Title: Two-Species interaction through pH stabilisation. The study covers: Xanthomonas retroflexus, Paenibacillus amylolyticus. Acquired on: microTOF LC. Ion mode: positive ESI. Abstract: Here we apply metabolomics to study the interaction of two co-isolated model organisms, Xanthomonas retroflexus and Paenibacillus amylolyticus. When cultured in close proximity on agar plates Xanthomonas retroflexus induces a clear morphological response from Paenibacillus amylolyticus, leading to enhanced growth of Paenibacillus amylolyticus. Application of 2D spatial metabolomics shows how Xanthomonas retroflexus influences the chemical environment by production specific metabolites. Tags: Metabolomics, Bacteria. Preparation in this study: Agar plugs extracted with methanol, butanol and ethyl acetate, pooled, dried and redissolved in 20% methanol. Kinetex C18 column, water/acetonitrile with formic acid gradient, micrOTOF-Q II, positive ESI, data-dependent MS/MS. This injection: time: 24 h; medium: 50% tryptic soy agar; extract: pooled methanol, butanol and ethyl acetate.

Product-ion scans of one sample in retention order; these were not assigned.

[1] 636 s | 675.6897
#1 338.3487 [100]
#2 321.3233 [36]
#3 303.3134 [29]
#4 339.3524 [21]
#5 304.3156 [9]
#6 322.3259 [7]
#7 282.2899 [6]
#8 212.2139 [6]
#9 254.2606 [6]
#10 198.2006 [5]
#11 156.1533 [4]
#12 135.1356 [4]
#13 268.2744 [4]
#14 101.0936 [4]
#15 240.2467 [4]
#16 226.2304 [4]
#17 114.1130 [3]
#18 340.3504 [3]
#19 233.2390 [3]
#20 265.2645 [3]
#21 247.2555 [3]
#22 97.1204 [3]
#23 209.2061 [3]
#24 109.1220 [3]
#25 218.1315 [3]
#26 149.1535 [3]
#27 237.2347 [2]

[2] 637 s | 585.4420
#1 219.1872 [100]
#2 305.1976 [38]
#3 249.1393 [26]
#4 379.2700 [20]
#5 323.2099 [19]
#6 267.1481 [15]
#7 220.1912 [13]
#8 163.1304 [12]
#9 529.3660 [11]
#10 306.2031 [9]
#11 173.1111 [9]
#12 203.1568 [9]
#13 380.2738 [8]
#14 455.2959 [7]
#15 454.2848 [6]
#16 291.1826 [6]
#17 363.2680 [6]
#18 511.3583 [6]
#19 473.3023 [5]
#20 293.1946 [4]

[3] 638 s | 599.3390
#1 381.2836 [100]
#2 363.2725 [98]

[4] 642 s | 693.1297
#1 234.1627 [100]
#2 223.0769 [22]
#3 301.0668 [19]
#4 225.0680 [19]
#5 299.0715 [17]
#6 419.0006 [16]
#7 300.0742 [15]
#8 402.9865 [14]
#9 689.5197 [14]

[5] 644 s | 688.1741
#1 359.0341 [100]
#2 355.0752 [84]
#3 223.0768 [59]
#4 299.0727 [56]
#5 225.0567 [55]
#6 285.0208 [53]
#7 360.0343 [43]
#8 356.0769 [37]
#9 341.0258 [31]
#10 357.0738 [27]
#11 361.0314 [23]
#12 286.0207 [22]
#13 300.0719 [21]
#14 267.0100 [20]
#15 281.0612 [20]
#16 167.0719 [18]
#17 343.0214 [14]
#18 224.0781 [14]
#19 301.0695 [12]
#20 149.0636 [12]
#21 429.0938 [12]
#22 239.1052 [11]
#23 287.0178 [11]
#24 342.0258 [10]
#25 226.0591 [10]
#26 303.0266 [9]
#27 268.0103 [8]
#28 358.0708 [8]

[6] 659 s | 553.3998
#1 551.3767 [100]
#2 550.6356 [41]

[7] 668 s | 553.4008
#1 497.2801 [100]
#2 498.2839 [29]
#3 441.2162 [24]
#4 442.2193 [6]
#5 550.6301 [5]
#6 499.2871 [3]

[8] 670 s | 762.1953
#1 418.9980 [100]
#2 400.9885 [84]
#3 299.0709 [80]
#4 355.0739 [76]
#5 489.0548 [56]
#6 223.0755 [56]
#7 475.0036 [49]
#8 419.9979 [46]
#9 415.0387 [45]
#10 225.0574 [33]
#11 401.9882 [32]
#12 281.0613 [29]
#13 359.0348 [29]
#14 490.0558 [27]
#15 420.9960 [26]
#16 476.0041 [24]
#17 239.1069 [24]
#18 167.0719 [24]
#19 300.0711 [22]
#20 356.0776 [20]
#21 285.0172 [20]
#22 149.0636 [19]
#23 147.0827 [19]
#24 357.0727 [17]
#25 491.0569 [15]
#26 534.9698 [14]
#27 344.9836 [14]
#28 224.0768 [14]

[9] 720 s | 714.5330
#1 256.2375 [100]
#2 210.2350 [23]
#3 257.2379 [14]
#4 253.2395 [6]
#5 211.2374 [3]

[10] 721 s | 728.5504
#1 270.2509 [100]
#2 271.2558 [19]
#3 224.2518 [13]
#4 225.2506 [4]

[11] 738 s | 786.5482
#1 124.1069 [100]
#2 495.2661 [30]
#3 551.3231 [28]
#4 123.1115 [23]
#5 607.3892 [18]
#6 608.3910 [12]
#7 552.3268 [11]
#8 439.2020 [11]
#9 125.1045 [10]
#10 496.2661 [9]
#11 383.1383 [8]
#12 663.4476 [6]
#13 122.1159 [4]
#14 609.3847 [3]
#15 664.4565 [3]
#16 440.2023 [3]
#17 497.2682 [3]
#18 553.3309 [2]

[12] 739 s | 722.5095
#1 495.2657 [100]
#2 551.3242 [99]
#3 607.3857 [70]
#4 685.4302 [50]
#5 496.2659 [46]
#6 552.3294 [34]
#7 439.2037 [27]
#8 608.3929 [23]
#9 663.4470 [18]
#10 383.1427 [13]
#11 553.3356 [8]
#12 440.2065 [7]
#13 609.3937 [6]
#14 664.4520 [6]
#15 384.1475 [5]
#16 686.4346 [5]
#17 497.2685 [4]
